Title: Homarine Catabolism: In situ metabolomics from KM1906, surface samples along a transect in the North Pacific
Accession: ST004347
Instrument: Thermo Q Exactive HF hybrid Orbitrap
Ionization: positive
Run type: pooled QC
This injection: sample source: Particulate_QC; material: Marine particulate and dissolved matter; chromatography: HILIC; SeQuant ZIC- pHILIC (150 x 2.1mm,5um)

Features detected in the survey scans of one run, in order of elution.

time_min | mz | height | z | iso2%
2.23 | 227.292 | 2.3e4 | - | -
2.25 | 366.203 | 4.3e4 | - | -
2.25 | 258.170 | 3.4e4 | - | -
2.25 | 256.166 | 3.0e4 | - | -
2.25 | 316.285 | 2.7e4 | - | -
2.27 | 232.155 | 1.8e5 | - | -
2.27 | 384.187 | 1.6e5 | - | -
2.27 | 359.229 | 1.6e5 | - | -
2.27 | 308.207 | 1.6e5 | - | -
2.27 | 245.139 | 1.6e5 | - | -
2.27 | 86.097 | 1.4e5 | - | -
2.27 | 95.086 | 1.3e5 | - | -
2.27 | 204.123 | 1.3e5 | - | -
2.27 | 187.097 | 1.2e5 | - | -
2.27 | 123.081 | 1.2e5 | - | -
2.27 | 356.155 | 1.0e5 | - | -
2.27 | 169.086 | 9.9e4 | - | -
2.27 | 368.426 | 9.2e4 | 1 | -
2.27 | 105.070 | 8.6e4 | - | -
2.27 | 204.088 | 8.4e4 | - | -
2.27 | 280.176 | 8.0e4 | - | -
2.27 | 430.266 | 7.4e4 | - | -
2.27 | 460.277 | 6.9e4 | - | -
2.27 | 269.160 | 6.9e4 | - | -
2.27 | 315.158 | 5.5e4 | - | -
2.27 | 201.112 | 5.3e4 | - | -
2.27 | 136.076 | 5.0e4 | - | -
2.27 | 81.071 | 4.7e4 | - | -
2.27 | 379.197 | 4.2e4 | - | -
2.27 | 117.070 | 4.1e4 | - | -
2.27 | 501.304 | 3.9e4 | - | -
2.27 | 155.118 | 3.5e4 | - | -
2.27 | 350.174 | 3.3e4 | - | -
2.27 | 371.229 | 3.2e4 | - | -
2.27 | 199.097 | 2.7e4 | - | -
2.27 | 290.161 | 2.6e4 | - | -
2.27 | 402.249 | 2.6e4 | - | -
2.27 | 193.134 | 2.5e4 | - | -
2.27 | 314.197 | 2.3e4 | - | -
2.28 | 120.081 | 2.1e5 | - | -
2.28 | 267.134 | 2.0e5 | - | -
2.28 | 345.214 | 2.0e5 | - | -
2.28 | 304.187 | 1.9e5 | - | -
2.28 | 215.139 | 1.7e5 | - | -
2.28 | 196.155 | 1.6e5 | - | -
2.28 | 375.224 | 1.4e5 | - | -
2.28 | 218.139 | 1.4e5 | - | -
2.28 | 126.066 | 1.3e5 | - | -
2.28 | 286.128 | 1.2e5 | - | -
2.28 | 136.062 | 1.1e5 | - | -
2.28 | 300.192 | 1.1e5 | - | -
2.28 | 223.108 | 1.1e5 | - | -
2.28 | 166.086 | 1.1e5 | - | -
2.28 | 416.251 | 1.1e5 | - | -
2.28 | 202.144 | 1.1e5 | - | -
2.28 | 132.066 | 1.0e5 | - | -
2.28 | 184.133 | 9.6e4 | - | -
2.28 | 279.137 | 9.5e4 | - | -
2.28 | 313.122 | 8.7e4 | - | -
2.28 | 198.113 | 8.6e4 | - | -
2.28 | 328.165 | 8.4e4 | - | -
2.28 | 164.107 | 8.2e4 | - | -
2.28 | 110.061 | 8.2e4 | - | -
2.28 | 446.261 | 8.1e4 | - | -
2.28 | 352.187 | 7.8e4 | - | -
2.28 | 241.119 | 7.5e4 | - | -
2.28 | 348.156 | 7.2e4 | - | -
2.28 | 274.129 | 7.2e4 | - | -
2.28 | 286.176 | 6.7e4 | - | -
2.28 | 306.191 | 6.6e4 | - | -
2.28 | 396.213 | 6.3e4 | - | -
2.28 | 228.123 | 6.3e4 | - | -
2.28 | 152.071 | 6.2e4 | - | -
2.28 | 225.121 | 6.1e4 | - | -
2.28 | 330.203 | 5.8e4 | - | -
2.28 | 423.224 | 5.7e4 | - | -
2.28 | 270.134 | 5.7e4 | - | -
2.28 | 109.065 | 5.7e4 | - | -
2.28 | 357.214 | 5.6e4 | - | -
2.28 | 294.191 | 5.5e4 | - | -
2.28 | 231.123 | 5.5e4 | - | -
2.28 | 187.144 | 5.3e4 | - | -
2.28 | 334.223 | 5.0e4 | - | -
2.28 | 174.113 | 5.0e4 | - | -
2.28 | 155.070 | 4.9e4 | - | -
2.28 | 135.081 | 4.6e4 | - | -
2.28 | 517.300 | 4.6e4 | - | -
2.28 | 282.170 | 4.5e4 | - | -
2.28 | 480.246 | 4.4e4 | - | -
2.28 | 316.187 | 4.4e4 | - | -
2.28 | 93.070 | 4.3e4 | - | -
2.28 | 391.201 | 4.2e4 | - | -
2.28 | 144.102 | 4.2e4 | - | -
2.28 | 280.155 | 4.1e4 | - | -
2.28 | 216.123 | 4.1e4 | - | -
2.28 | 213.113 | 4.1e4 | - | -
2.28 | 612.375 | 4.0e4 | - | -
2.28 | 377.185 | 4.0e4 | - | -
2.28 | 275.661 | 4.0e4 | - | -
2.28 | 262.165 | 3.9e4 | - | -
